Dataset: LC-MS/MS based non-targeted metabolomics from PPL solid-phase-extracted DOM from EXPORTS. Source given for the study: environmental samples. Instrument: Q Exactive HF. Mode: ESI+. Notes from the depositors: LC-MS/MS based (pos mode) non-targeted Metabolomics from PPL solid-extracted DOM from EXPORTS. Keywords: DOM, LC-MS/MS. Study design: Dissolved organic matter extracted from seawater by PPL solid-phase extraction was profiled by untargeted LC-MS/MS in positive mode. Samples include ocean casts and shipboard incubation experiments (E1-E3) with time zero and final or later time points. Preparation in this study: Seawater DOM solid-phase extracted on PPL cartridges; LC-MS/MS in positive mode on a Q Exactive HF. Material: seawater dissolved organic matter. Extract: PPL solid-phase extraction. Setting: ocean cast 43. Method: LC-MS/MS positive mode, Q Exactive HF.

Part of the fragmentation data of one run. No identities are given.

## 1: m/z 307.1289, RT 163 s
S 15-50%: m/z 124.076, 145.101, 159.080, 173.096, 187.112, 201.091, 215.105, 234.112, 243.103, 245.127, 261.119, 289.115, 289.154
VS >50%: m/z 307.127

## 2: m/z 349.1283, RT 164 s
S 15-50%: m/z 143.086, 197.096, 225.091, 239.107, 257.081, 257.118
VS >50%: m/z 74.097, 157.101, 229.086, 243.101, 285.114, 303.128, 305.150, 331.125

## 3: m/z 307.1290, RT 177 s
S 15-50%: m/z 124.076, 138.091, 140.071, 173.096, 187.112, 190.122, 201.091, 215.106, 231.149, 243.103, 261.118, 289.116, 289.155
VS >50%: m/z 307.127

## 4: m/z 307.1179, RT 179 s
S 15-50%: m/z 119.086, 161.096, 189.091
VS >50%: m/z 145.101, 159.081, 173.096, 187.112, 201.091, 215.106, 217.810, 219.102, 243.102, 261.116, 289.115

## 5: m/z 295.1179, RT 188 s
VS >50%: m/z 109.065, 124.076, 154.086, 161.096, 163.075, 175.075, 189.091, 190.087, 190.123, 203.106, 208.097, 231.102, 250.107, 277.113

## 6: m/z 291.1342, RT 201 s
M 4-15%: m/z 131.086, 136.076, 157.101, 168.066, 173.096, 185.096, 199.112, 203.105, 229.132, 247.145, 273.118
VS >50%: m/z 124.076, 245.129, 291.133

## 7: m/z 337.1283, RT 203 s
S 15-50%: m/z 157.101, 173.096, 185.097, 201.091, 213.091
VS >50%: m/z 189.092, 203.106, 227.107, 231.101, 245.117, 273.113, 291.124, 319.120, 337.133

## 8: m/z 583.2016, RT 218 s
W <4%: m/z 80.031, 142.939, 164.976, 473.667
M 4-15%: m/z 74.097
S 15-50%: m/z 463.252
VS >50%: m/z 583.200

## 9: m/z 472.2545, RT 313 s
M 4-15%: m/z 57.071
S 15-50%: m/z 472.259
VS >50%: m/z 74.097

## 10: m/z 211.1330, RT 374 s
M 4-15%: m/z 95.086, 107.086, 147.117, 169.101, 193.123
S 15-50%: m/z 71.050, 81.070, 111.045, 125.096, 151.112, 165.127
VS >50%: m/z 123.081, 153.091, 211.131

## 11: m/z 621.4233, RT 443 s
W <4%: m/z 95.873, 300.931, 504.570
M 4-15%: m/z 147.186, 185.159, 268.111
S 15-50%: m/z 183.162
VS >50%: m/z 74.097

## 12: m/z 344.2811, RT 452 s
W <4%: m/z 177.128, 178.131
M 4-15%: m/z 57.071, 169.102, 170.105, 226.168, 298.225
VS >50%: m/z 74.097

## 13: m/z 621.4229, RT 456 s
W <4%: m/z 75.100, 95.950, 181.007
M 4-15%: m/z 147.185, 185.159
S 15-50%: m/z 183.162
VS >50%: m/z 74.097

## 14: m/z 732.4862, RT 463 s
M 4-15%: m/z 147.185, 190.044, 217.260
S 15-50%: m/z 185.159
VS >50%: m/z 74.097, 183.163

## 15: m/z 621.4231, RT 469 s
W <4%: m/z 59.976, 263.144
M 4-15%: m/z 147.186, 185.160, 280.343
S 15-50%: m/z 183.163
VS >50%: m/z 74.097

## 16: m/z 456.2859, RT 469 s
M 4-15%: m/z 57.071, 218.101
S 15-50%: m/z 238.123, 266.118
VS >50%: m/z 74.097, 181.065

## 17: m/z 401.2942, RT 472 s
W <4%: m/z 81.071, 105.069, 107.086, 109.065, 199.112, 201.091, 207.116, 337.182
M 4-15%: m/z 57.071, 183.163, 218.142
VS >50%: m/z 74.097

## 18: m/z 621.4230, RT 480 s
W <4%: m/z 179.081, 209.042, 341.879, 416.414
M 4-15%: m/z 96.028, 147.186, 185.159, 219.193, 372.356
VS >50%: m/z 74.097, 183.162

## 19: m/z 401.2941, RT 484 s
W <4%: m/z 57.071, 75.101, 93.070, 202.038, 207.117, 277.158
M 4-15%: m/z 183.163, 217.085, 217.110, 303.329
VS >50%: m/z 74.097

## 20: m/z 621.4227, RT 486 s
W <4%: m/z 175.060, 192.054
M 4-15%: m/z 147.186, 185.159
S 15-50%: m/z 183.162
VS >50%: m/z 74.097

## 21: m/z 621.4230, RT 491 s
W <4%: m/z 138.035, 588.432
M 4-15%: m/z 147.186, 185.160
S 15-50%: m/z 183.162
VS >50%: m/z 74.097

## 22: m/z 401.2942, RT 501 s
W <4%: m/z 95.086, 107.086, 131.086, 223.112, 223.147, 303.318
M 4-15%: m/z 147.185, 183.163
VS >50%: m/z 74.097

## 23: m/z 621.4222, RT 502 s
M 4-15%: m/z 147.186, 185.159
S 15-50%: m/z 183.162
VS >50%: m/z 74.097, 621.419

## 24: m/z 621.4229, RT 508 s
W <4%: m/z 89.888
M 4-15%: m/z 147.185, 185.159, 621.415
S 15-50%: m/z 183.163
VS >50%: m/z 74.097

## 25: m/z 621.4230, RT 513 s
W <4%: m/z 173.877
M 4-15%: m/z 147.186, 185.160
S 15-50%: m/z 183.162
VS >50%: m/z 74.097

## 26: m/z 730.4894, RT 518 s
W <4%: m/z 219.257, 705.102
M 4-15%: m/z 219.279, 292.227, 294.224
S 15-50%: m/z 147.186, 185.160
VS >50%: m/z 74.097, 183.162

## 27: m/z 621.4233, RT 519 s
M 4-15%: m/z 147.185, 185.159, 217.950, 217.976, 303.326
S 15-50%: m/z 183.162
VS >50%: m/z 74.097

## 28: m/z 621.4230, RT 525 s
W <4%: m/z 195.123, 199.996, 499.872
M 4-15%: m/z 125.149, 147.185, 202.911
S 15-50%: m/z 185.159
VS >50%: m/z 74.097, 183.162

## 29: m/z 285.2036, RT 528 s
M 4-15%: m/z 157.101, 183.117, 197.132, 211.112, 225.127, 225.162, 239.142, 239.179, 240.231, 243.139, 267.136, 267.170
S 15-50%: m/z 219.158
VS >50%: m/z 285.206

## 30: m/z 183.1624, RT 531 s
W <4%: m/z 118.968
M 4-15%: m/z 72.938, 95.086, 97.969, 123.081, 131.974, 141.959, 155.086, 155.974, 159.946, 159.969
S 15-50%: m/z 57.071, 113.964
VS >50%: m/z 74.097

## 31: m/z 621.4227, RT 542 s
M 4-15%: m/z 147.186, 185.160, 219.216, 303.327
VS >50%: m/z 74.097, 183.163

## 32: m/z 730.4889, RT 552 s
W <4%: m/z 68.072, 224.169, 228.103, 292.229, 400.873, 448.443, 525.921, 649.177
M 4-15%: m/z 147.186, 303.328, 401.290
S 15-50%: m/z 185.159
VS >50%: m/z 74.097, 183.162

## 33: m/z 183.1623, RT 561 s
M 4-15%: m/z 56.943, 57.071, 72.938, 81.071, 95.086, 118.968, 131.975, 137.002, 155.975, 159.970, 168.094
S 15-50%: m/z 105.034, 113.964
VS >50%: m/z 74.097

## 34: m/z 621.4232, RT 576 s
W <4%: m/z 94.063
M 4-15%: m/z 147.185, 185.159, 219.773, 621.415
VS >50%: m/z 74.097, 183.163

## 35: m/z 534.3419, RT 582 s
M 4-15%: m/z 57.071, 221.121, 484.165
VS >50%: m/z 74.097

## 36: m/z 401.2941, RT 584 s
W <4%: m/z 57.071, 211.113, 237.281
M 4-15%: m/z 80.949, 147.187, 183.163, 343.131
S 15-50%: m/z 401.288
VS >50%: m/z 74.097

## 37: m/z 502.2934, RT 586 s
W <4%: m/z 303.344, 331.130
M 4-15%: m/z 57.071, 80.948, 107.050, 136.084, 218.133
S 15-50%: m/z 135.080
VS >50%: m/z 74.097

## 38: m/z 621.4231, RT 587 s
M 4-15%: m/z 147.186, 185.160, 219.024, 621.415
S 15-50%: m/z 183.162
VS >50%: m/z 74.097

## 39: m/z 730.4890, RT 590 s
W <4%: m/z 579.732
M 4-15%: m/z 147.185, 185.159, 219.954, 219.976, 605.421, 650.444
VS >50%: m/z 74.097, 183.163

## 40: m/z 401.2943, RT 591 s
W <4%: m/z 107.086, 119.086, 123.081, 133.101
M 4-15%: m/z 80.949, 183.163
S 15-50%: m/z 343.132, 401.289
VS >50%: m/z 74.097

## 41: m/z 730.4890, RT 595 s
W <4%: m/z 453.237
M 4-15%: m/z 147.186, 292.228, 303.323, 605.427, 650.449
S 15-50%: m/z 185.159
VS >50%: m/z 74.097, 183.162

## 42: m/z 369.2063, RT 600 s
M 4-15%: m/z 57.071, 175.076, 217.014, 369.206
S 15-50%: m/z 179.107
VS >50%: m/z 74.097, 191.107

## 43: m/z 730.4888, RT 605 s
W <4%: m/z 193.110, 243.117, 533.729
M 4-15%: m/z 147.186, 185.160, 216.850, 216.877, 303.339, 605.417, 650.448
VS >50%: m/z 74.097, 183.162

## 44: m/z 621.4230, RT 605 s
W <4%: m/z 433.797
M 4-15%: m/z 147.186, 185.159, 621.416
VS >50%: m/z 74.097, 183.162

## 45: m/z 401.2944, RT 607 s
W <4%: m/z 57.071, 69.070, 134.990
M 4-15%: m/z 80.948, 147.186, 183.163, 224.741
S 15-50%: m/z 343.131
VS >50%: m/z 74.097

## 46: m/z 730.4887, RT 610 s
W <4%: m/z 91.054, 194.986
M 4-15%: m/z 147.186, 185.159, 303.313, 605.417
VS >50%: m/z 74.097, 183.162

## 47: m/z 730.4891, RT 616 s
W <4%: m/z 303.322
M 4-15%: m/z 147.185, 218.087, 292.227, 605.421, 650.448
S 15-50%: m/z 185.159
VS >50%: m/z 74.097, 183.162

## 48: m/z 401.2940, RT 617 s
W <4%: m/z 56.938, 57.070
M 4-15%: m/z 80.948, 147.185, 183.162, 220.169, 220.191, 343.222, 353.845
S 15-50%: m/z 343.133
VS >50%: m/z 74.097

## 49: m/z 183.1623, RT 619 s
W <4%: m/z 81.070, 177.957
M 4-15%: m/z 57.071, 71.013, 95.086, 118.967, 131.974
S 15-50%: m/z 113.964
VS >50%: m/z 74.097

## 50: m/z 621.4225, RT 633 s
M 4-15%: m/z 147.186, 185.159
VS >50%: m/z 74.097, 183.162

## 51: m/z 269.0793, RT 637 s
W <4%: m/z 109.102, 213.128
M 4-15%: m/z 80.948, 95.086
S 15-50%: m/z 269.079
VS >50%: m/z 142.939

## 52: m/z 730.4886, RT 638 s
W <4%: m/z 292.226
M 4-15%: m/z 147.186, 218.199
S 15-50%: m/z 185.159
VS >50%: m/z 74.097, 183.162

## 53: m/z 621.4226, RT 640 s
M 4-15%: m/z 147.186, 185.159
VS >50%: m/z 74.097, 183.162

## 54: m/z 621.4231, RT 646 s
M 4-15%: m/z 147.186, 185.159
VS >50%: m/z 74.097, 183.162

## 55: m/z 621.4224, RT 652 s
M 4-15%: m/z 147.186, 185.159
VS >50%: m/z 74.097, 183.162

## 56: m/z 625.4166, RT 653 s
W <4%: m/z 75.100, 171.014, 216.986, 303.336
M 4-15%: m/z 147.186, 217.013
S 15-50%: m/z 183.162, 185.160
VS >50%: m/z 74.097

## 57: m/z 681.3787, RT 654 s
W <4%: m/z 669.773
M 4-15%: m/z 96.079, 185.160, 205.144, 207.142, 241.121, 243.119, 303.320, 350.189, 352.183
S 15-50%: m/z 134.052, 183.162
VS >50%: m/z 74.097, 132.055

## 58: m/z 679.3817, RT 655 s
W <4%: m/z 57.071, 243.117, 350.187
M 4-15%: m/z 96.079, 134.052, 183.163, 205.145, 217.072, 241.122, 352.182
VS >50%: m/z 74.097, 132.055

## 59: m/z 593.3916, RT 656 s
W <4%: m/z 75.101, 112.072, 119.970, 205.149, 310.308, 391.129, 440.271
M 4-15%: m/z 147.185, 185.159, 217.191, 303.328
S 15-50%: m/z 183.162, 217.216
VS >50%: m/z 74.097

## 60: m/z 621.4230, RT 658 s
M 4-15%: m/z 147.186, 185.160
VS >50%: m/z 74.097, 183.162

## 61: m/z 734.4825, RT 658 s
W <4%: m/z 75.100
M 4-15%: m/z 147.186
S 15-50%: m/z 183.163
VS >50%: m/z 74.097, 185.159

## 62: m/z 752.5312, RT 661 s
W <4%: m/z 303.340, 482.781
M 4-15%: m/z 57.071, 218.942
VS >50%: m/z 74.097

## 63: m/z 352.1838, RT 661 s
W <4%: m/z 53.895, 104.919, 151.118, 267.746, 279.342, 287.286
M 4-15%: m/z 96.079
S 15-50%: m/z 58.066, 132.055, 134.053
VS >50%: m/z 74.097

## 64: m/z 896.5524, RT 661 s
W <4%: m/z 294.224, 401.295
M 4-15%: m/z 75.100, 147.186, 292.228, 403.291, 405.288
S 15-50%: m/z 185.160
VS >50%: m/z 74.097, 183.162

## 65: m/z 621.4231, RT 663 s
M 4-15%: m/z 147.186
S 15-50%: m/z 185.159
VS >50%: m/z 74.097, 183.162

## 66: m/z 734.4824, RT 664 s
W <4%: m/z 184.166
M 4-15%: m/z 147.186, 294.226
S 15-50%: m/z 185.159
VS >50%: m/z 74.097, 183.162

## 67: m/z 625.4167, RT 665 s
M 4-15%: m/z 147.185
S 15-50%: m/z 183.162, 185.159
VS >50%: m/z 74.097

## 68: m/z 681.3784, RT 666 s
M 4-15%: m/z 75.100, 96.079, 183.163, 185.160, 205.144, 219.921, 241.121, 243.118, 352.182
S 15-50%: m/z 132.055, 134.053
VS >50%: m/z 74.097

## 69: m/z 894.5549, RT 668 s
W <4%: m/z 405.289
M 4-15%: m/z 147.186, 216.975, 292.227, 294.226
S 15-50%: m/z 185.159, 401.296, 403.291
VS >50%: m/z 74.097, 183.162

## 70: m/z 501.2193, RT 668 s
M 4-15%: m/z 124.978, 208.157, 218.950, 218.976, 303.321, 349.267
VS >50%: m/z 74.097

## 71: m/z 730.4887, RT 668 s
M 4-15%: m/z 147.186, 292.229
S 15-50%: m/z 185.159
VS >50%: m/z 74.097, 183.162

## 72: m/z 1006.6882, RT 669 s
M 4-15%: m/z 183.162, 386.272
S 15-50%: m/z 459.360
VS >50%: m/z 74.097

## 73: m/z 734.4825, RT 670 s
W <4%: m/z 184.165
M 4-15%: m/z 147.186, 217.076, 294.225
S 15-50%: m/z 183.162, 185.159
VS >50%: m/z 74.097

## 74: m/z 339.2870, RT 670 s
M 4-15%: m/z 74.097, 83.086, 99.923
S 15-50%: m/z 142.939
VS >50%: m/z 339.288

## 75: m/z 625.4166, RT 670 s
W <4%: m/z 75.100, 171.014, 303.320
M 4-15%: m/z 147.185
S 15-50%: m/z 183.162, 185.159
VS >50%: m/z 74.097

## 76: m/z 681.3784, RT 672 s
W <4%: m/z 352.184
M 4-15%: m/z 75.100, 134.052, 183.162, 205.145, 241.121, 243.118
S 15-50%: m/z 132.055
VS >50%: m/z 74.097

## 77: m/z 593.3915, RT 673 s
M 4-15%: m/z 57.071, 90.941, 147.186, 185.159, 200.968, 303.336, 310.308
S 15-50%: m/z 183.163
VS >50%: m/z 74.097

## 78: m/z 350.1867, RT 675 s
M 4-15%: m/z 50.899, 67.968, 81.978, 92.882, 130.168, 303.334
S 15-50%: m/z 96.079
VS >50%: m/z 74.097, 132.055

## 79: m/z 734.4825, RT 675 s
M 4-15%: m/z 147.186, 217.082
S 15-50%: m/z 183.162, 185.159
VS >50%: m/z 74.097

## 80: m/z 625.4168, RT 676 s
W <4%: m/z 171.015
M 4-15%: m/z 75.100, 147.186
S 15-50%: m/z 183.163, 185.160
VS >50%: m/z 74.097

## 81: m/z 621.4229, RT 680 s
M 4-15%: m/z 147.186, 185.159
S 15-50%: m/z 183.163
VS >50%: m/z 74.097

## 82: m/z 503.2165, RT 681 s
M 4-15%: m/z 64.115, 71.839, 111.481, 118.378, 148.645, 285.532, 426.605
S 15-50%: m/z 303.334
VS >50%: m/z 74.097

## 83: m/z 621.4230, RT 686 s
W <4%: m/z 435.255
M 4-15%: m/z 147.186, 185.159
VS >50%: m/z 74.097, 183.162

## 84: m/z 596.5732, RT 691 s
M 4-15%: m/z 57.070, 112.026, 166.949, 188.032, 210.164, 303.340, 443.337, 474.427, 518.061
S 15-50%: m/z 227.213
VS >50%: m/z 74.097, 210.185

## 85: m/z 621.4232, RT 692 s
M 4-15%: m/z 147.186, 171.993, 172.189, 173.046, 185.159, 303.317, 303.349, 621.425
S 15-50%: m/z 183.163
VS >50%: m/z 74.097

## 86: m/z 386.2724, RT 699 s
M 4-15%: m/z 57.071, 152.198, 303.315
VS >50%: m/z 74.097

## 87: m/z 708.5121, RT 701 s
M 4-15%: m/z 327.079, 357.148, 663.453
S 15-50%: m/z 57.071, 383.142, 607.390
VS >50%: m/z 439.204, 495.267, 551.328

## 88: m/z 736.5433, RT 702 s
W <4%: m/z 607.391
M 4-15%: m/z 57.071, 383.141, 439.204, 495.266, 551.329
VS >50%: m/z 74.097

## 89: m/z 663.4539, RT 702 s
W <4%: m/z 55.028, 495.183
M 4-15%: m/z 219.120, 607.394, 663.463
S 15-50%: m/z 57.071, 327.078, 551.329
VS >50%: m/z 383.141, 439.204, 495.266

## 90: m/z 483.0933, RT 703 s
M 4-15%: m/z 55.920, 89.060, 227.079, 389.281, 437.359, 442.304
S 15-50%: m/z 80.948
VS >50%: m/z 357.148

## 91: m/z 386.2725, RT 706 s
M 4-15%: m/z 72.006, 82.944
S 15-50%: m/z 57.070
VS >50%: m/z 74.097
